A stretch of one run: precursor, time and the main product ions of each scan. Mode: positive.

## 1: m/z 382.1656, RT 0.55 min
84.959:9
138.023:6
156.033:8
174.045:7
184.028:91
185.032:5
202.039:100
203.042:5
220.050:34
283.096:18

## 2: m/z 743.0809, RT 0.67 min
105.069:14
122.056:5
122.097:19
622.030:100
623.034:20
644.010:40
645.016:6

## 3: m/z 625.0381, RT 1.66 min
477.990:4
540.006:11
622.029:100
623.031:17

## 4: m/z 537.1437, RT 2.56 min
205.017:69
206.022:7
223.028:100
224.031:13
241.039:71
242.043:6
259.050:15
371.081:59
372.084:14
389.090:8

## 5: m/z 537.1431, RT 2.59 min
205.017:68
206.023:6
223.029:100
224.032:13
241.039:70
242.042:7
259.050:12
371.079:50
372.085:14
389.088:7

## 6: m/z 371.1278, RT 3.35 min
148.075:40
166.087:100
167.089:14
186.023:4
228.035:10
231.149:4

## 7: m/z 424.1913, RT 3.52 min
124.075:12
180.102:100
181.104:9
303.170:13
304.169:7

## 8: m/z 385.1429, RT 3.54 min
124.075:16
180.102:100
181.106:11
303.170:5

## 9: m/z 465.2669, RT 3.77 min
109.075:4
124.088:5
126.102:8
153.067:7
170.091:27
180.114:7
197.139:8
206.095:8
224.106:6
241.130:36
271.147:7
285.161:18
286.164:7
343.165:20
344.174:100
345.174:13
421.284:4
447.263:6
465.271:59

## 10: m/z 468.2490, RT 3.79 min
170.092:9
241.129:7
271.143:4
285.160:20
286.164:5
343.167:18
344.173:100
345.177:25
465.271:9
468.252:9

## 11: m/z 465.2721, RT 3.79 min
153.063:5
170.094:8
180.104:5
241.131:13
285.162:15
343.167:18
344.173:100
345.176:14
465.267:13

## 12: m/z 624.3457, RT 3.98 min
466.234:6
540.006:10
622.029:100

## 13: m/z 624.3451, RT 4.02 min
373.177:4
540.006:11
622.029:100

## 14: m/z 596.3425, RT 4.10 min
343.166:45
344.172:100
345.175:41
346.179:6
468.248:16
469.254:16
470.263:19
471.268:5
593.331:27
594.334:13

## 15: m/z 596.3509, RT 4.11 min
343.166:47
344.172:100
345.177:55
346.181:9
468.248:14
469.254:13
470.265:41
471.268:12
593.330:23
594.334:9
596.353:10

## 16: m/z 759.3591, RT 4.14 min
140.069:7
343.167:7
464.220:11
465.228:10
466.234:100
467.239:43
468.249:23
469.251:5
509.192:22
510.198:9
589.301:19
590.310:7
591.317:53
592.320:18
593.324:8
632.267:5
635.284:13

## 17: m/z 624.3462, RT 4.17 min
540.006:12
622.029:100

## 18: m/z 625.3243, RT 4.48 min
540.006:13
622.029:100
623.031:28

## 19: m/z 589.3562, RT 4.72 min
180.101:8
299.144:3
303.172:3
343.167:11
344.169:7
421.240:3
462.201:4
463.201:3
464.219:11
465.222:4
466.234:7
467.229:3
558.019:3
587.354:4
589.355:100

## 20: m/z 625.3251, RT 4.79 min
477.989:5
540.007:14
558.016:4
622.029:100
623.032:27

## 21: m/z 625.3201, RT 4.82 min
477.989:4
540.007:11
558.016:4
622.029:100
623.032:31

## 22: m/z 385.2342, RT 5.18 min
383.278:12
385.236:100

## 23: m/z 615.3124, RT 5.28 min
180.102:5
202.084:59
203.088:6
281.168:6
303.167:6
313.153:100
314.161:18
325.152:70
326.157:12
490.228:9
597.274:5
615.312:56

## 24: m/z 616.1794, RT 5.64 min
269.933:7
289.939:9
351.960:16
393.968:27
413.986:11
455.988:13
475.991:21
477.998:17
540.008:50
556.180:6
557.176:27
558.014:16
558.171:21
616.176:100

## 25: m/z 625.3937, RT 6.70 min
477.990:5
540.005:13
622.028:100
623.032:27

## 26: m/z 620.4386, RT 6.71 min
125.992:5
269.941:4
289.943:5
329.960:5
331.956:12
351.961:9
353.962:7
371.967:5
393.971:17
413.979:14
415.973:11
455.987:17
457.988:5
475.995:17
477.990:42
478.992:6
540.006:100
541.010:8
558.015:29

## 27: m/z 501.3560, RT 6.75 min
86.097:10
337.208:5
499.354:3
501.355:100

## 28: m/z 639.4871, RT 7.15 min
321.210:20
339.221:100
340.224:17
357.232:99
358.235:20
359.236:4
375.243:45
376.246:8
639.485:27

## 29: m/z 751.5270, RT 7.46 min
161.078:5
590.421:100
591.429:48
592.430:22
608.428:19
609.432:13
610.450:5
626.453:7
715.504:9

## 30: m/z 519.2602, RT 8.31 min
184.887:6
190.899:5
251.050:5
363.168:20
517.370:8
519.262:100

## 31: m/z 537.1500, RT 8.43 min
73.046:13
149.047:9
167.053:7
207.033:17
223.064:68
224.067:15
225.047:37
226.044:7
227.038:10
256.263:13
267.000:57
267.996:7
268.996:9
281.050:28
285.010:62
286.012:18
287.003:6
299.063:43
299.300:6
300.061:16
307.111:5
355.069:100
356.072:46
357.070:21
359.029:13
371.101:20
372.097:8
535.269:10

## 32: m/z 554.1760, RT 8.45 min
73.046:15
199.134:7
207.035:17
223.062:77
224.065:19
225.042:30
226.045:12
227.037:7
267.001:31
268.998:6
281.052:28
282.043:7
285.010:29
286.010:8
287.010:12
299.062:57
300.060:21
301.060:6
311.297:11
341.019:8
355.071:100
356.072:34
357.069:32
359.031:9
371.101:20
550.633:20
551.633:47
552.634:14

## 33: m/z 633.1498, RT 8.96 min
149.043:3
223.064:9
224.064:5
225.061:4
226.058:2
227.036:2
268.002:2
281.053:3
283.052:2
285.009:3
286.011:5
287.006:5
297.082:2
299.069:4
300.068:2
301.061:5
355.071:10
356.075:8
357.068:21
358.068:9
359.071:3
360.033:2
361.023:5
371.104:2
372.104:3
373.103:3
432.086:2
633.149:100

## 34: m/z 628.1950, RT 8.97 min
73.047:4
149.044:6
167.056:7
207.032:6
223.064:47
224.065:8
225.043:21
266.999:18
267.999:5
281.052:16
285.010:30
286.008:9
297.084:6
299.062:38
300.063:12
301.063:5
341.018:12
355.069:100
356.071:36
357.068:21
359.028:15
360.031:9
371.101:20
372.103:6
373.093:6
429.090:13
430.096:6
445.123:4

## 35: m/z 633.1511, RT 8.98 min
73.047:4
91.057:1
223.064:7
224.065:4
225.058:5
226.043:2
227.040:3
266.997:3
268.998:2
281.054:4
282.056:2
283.047:2
285.012:4
286.011:2
287.009:5
299.062:4
300.059:3
301.060:5
343.018:2
355.070:7
356.069:5
357.070:16
358.069:5
361.031:4
371.101:1
373.099:3
431.088:2
633.150:100

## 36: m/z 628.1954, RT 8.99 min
73.047:7
149.045:7
167.055:6
207.033:10
223.064:50
224.063:7
225.044:23
266.999:16
267.999:4
281.051:16
285.010:35
286.009:5
287.007:5
297.084:5
299.063:38
300.064:14
301.060:6
341.019:12
355.071:100
356.072:36
357.070:18
359.030:21
360.028:7
361.030:4
371.100:18
372.102:7
373.095:5
429.088:8

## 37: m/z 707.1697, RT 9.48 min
147.064:1
149.045:2
223.064:4
225.059:3
281.055:2
285.009:3
286.009:2
287.012:2
297.080:1
299.064:4
300.062:2
301.063:4
302.062:1
341.017:1
343.021:2
355.071:8
356.072:7
357.068:10
358.073:4
359.030:4
360.028:2
361.028:4
371.104:2
372.102:1
373.099:3
430.083:2
431.087:4
707.168:100

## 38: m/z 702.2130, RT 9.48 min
73.046:8
91.058:6
149.045:9
223.064:45
224.064:10
225.047:16
267.000:8
267.999:6
281.050:19
285.011:25
297.083:12
299.064:46
300.062:12
301.063:8
341.020:21
342.018:8
355.071:100
356.070:35
357.069:23
359.029:41
360.029:13
371.101:22
372.100:11
373.091:9
429.089:26
430.090:9
431.089:6
445.121:7

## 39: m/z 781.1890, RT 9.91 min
73.048:3
149.046:3
223.066:11
224.064:5
225.046:4
282.051:4
283.054:2
285.011:6
287.007:2
299.064:9
300.059:4
301.058:7
341.019:3
342.017:5
355.073:18
356.070:18
357.070:19
358.071:4
359.027:6
360.029:5
361.025:8
371.099:7
372.103:5
373.095:4
415.035:2
430.093:3
431.089:6
781.188:100

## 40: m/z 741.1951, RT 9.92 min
73.047:8
147.066:20
149.045:37
167.055:27
207.032:7
221.084:18
225.044:22
239.096:34
281.051:56
282.053:21
283.047:8
299.062:100
300.063:23
301.059:17
326.965:9
341.020:26
344.976:18
355.070:24
356.073:8
359.028:48
360.029:17
361.027:9
415.037:32
416.039:11
417.035:11
429.088:12
430.092:11
503.106:9

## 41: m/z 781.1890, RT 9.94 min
73.046:3
167.055:2
223.063:9
224.064:3
225.048:4
266.996:2
281.051:6
283.051:2
285.010:6
297.080:3
299.063:10
300.063:5
301.061:5
343.014:4
355.071:19
356.071:12
357.069:17
358.068:5
359.030:7
360.032:5
361.027:6
371.102:6
372.102:4
373.096:5
429.097:3
430.093:3
431.090:4
781.187:100

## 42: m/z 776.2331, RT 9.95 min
147.065:7
149.045:10
167.055:7
223.064:35
224.064:6
225.046:9
267.001:13
281.050:17
285.012:19
297.081:10
299.062:42
300.064:10
301.063:5
341.019:17
355.070:100
356.070:34
357.070:22
359.027:32
360.029:9
361.027:7
371.101:33
372.100:12
373.102:5
429.088:30
430.089:11
431.086:7
445.122:16
446.122:6

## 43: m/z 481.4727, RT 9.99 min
198.187:12
225.236:9
226.218:100
227.223:6
243.243:9
281.301:8
282.280:69
283.282:19
299.303:14
300.310:6
310.310:14

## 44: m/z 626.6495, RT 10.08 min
355.069:12
393.969:4
413.978:5
415.977:6
477.983:5
478.985:6
541.008:12
542.008:9
559.021:9
622.024:7
623.033:100
624.033:74
625.036:9

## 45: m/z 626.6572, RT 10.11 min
190.900:8
223.063:4
299.067:5
332.950:5
355.070:9
415.974:6
456.983:4
476.992:5
477.993:7
540.011:5
541.021:14
542.014:9
559.020:5
623.030:100
623.380:4
624.034:71
625.036:11

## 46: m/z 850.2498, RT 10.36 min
73.048:7
149.046:8
190.903:6
223.063:20
225.041:7
267.001:7
281.052:13
285.007:8
286.013:8
297.085:7
299.061:27
300.063:7
341.017:19
342.018:6
355.070:100
356.070:36
357.069:17
359.029:21
360.028:8
371.102:37
372.101:10
373.098:9
415.035:8
429.089:22
430.083:9
431.093:6
445.120:11
446.125:6

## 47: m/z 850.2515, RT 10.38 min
147.065:5
149.044:6
223.065:18
224.065:6
225.043:6
266.999:10
281.052:18
285.011:15
297.083:10
299.063:27
300.065:7
301.059:5
341.020:15
355.070:100
356.072:37
357.069:19
359.030:28
360.031:9
361.028:5
371.101:44
372.103:16
373.096:9
415.036:6
429.088:32
430.089:11
431.087:7
445.120:13
446.122:7

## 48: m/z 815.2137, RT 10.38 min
73.048:5
147.067:11
149.045:18
150.047:5
167.056:22
221.084:24
225.044:12
239.095:38
240.097:12
267.001:10
281.052:26
282.053:5
285.010:23
299.062:52
300.063:11
301.058:9
341.018:13
344.976:8
355.070:100
356.071:37
357.065:21
358.074:5
359.027:20
400.985:6
415.038:20
417.030:6
418.997:5
429.087:7

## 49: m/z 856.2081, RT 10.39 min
190.904:7
223.066:8
224.063:6
225.057:8
281.050:8
282.053:7
287.007:9
299.063:16
300.066:9
301.058:13
341.014:6
343.017:5
355.070:36
356.071:42
357.068:41
358.069:18
359.030:14
359.068:7
360.032:11
361.031:14
371.102:9
372.099:9
373.102:12
374.099:5
429.089:5
430.089:7
431.091:12
856.207:100

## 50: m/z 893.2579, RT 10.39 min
147.067:5
149.045:7
167.054:8
221.086:8
223.062:17
225.046:7
239.095:10
281.052:13
285.011:11
297.081:8
299.063:27
300.062:7
301.060:5
341.017:10
355.071:100
356.071:30
357.068:20
359.029:23
360.024:5
361.033:5
371.102:23
372.104:6
373.099:8
415.036:8
429.089:21
430.094:10
445.118:11
503.102:5

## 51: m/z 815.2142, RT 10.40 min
73.047:7
147.066:8
149.047:23
167.055:11
207.033:7
221.084:29
222.085:6
225.046:13
239.095:40
241.094:5
266.998:18
281.050:25
282.052:6
285.011:16
299.063:47
300.063:8
301.061:10
341.020:8
344.978:12
355.070:100
356.073:28
357.067:21
359.032:20
360.029:10
400.980:6
415.036:18
416.037:6
429.091:7

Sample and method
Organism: Acinonyx jubatus
MS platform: maXis
Health: healthy
Time: day 3 of diet change
Material: feces
Project: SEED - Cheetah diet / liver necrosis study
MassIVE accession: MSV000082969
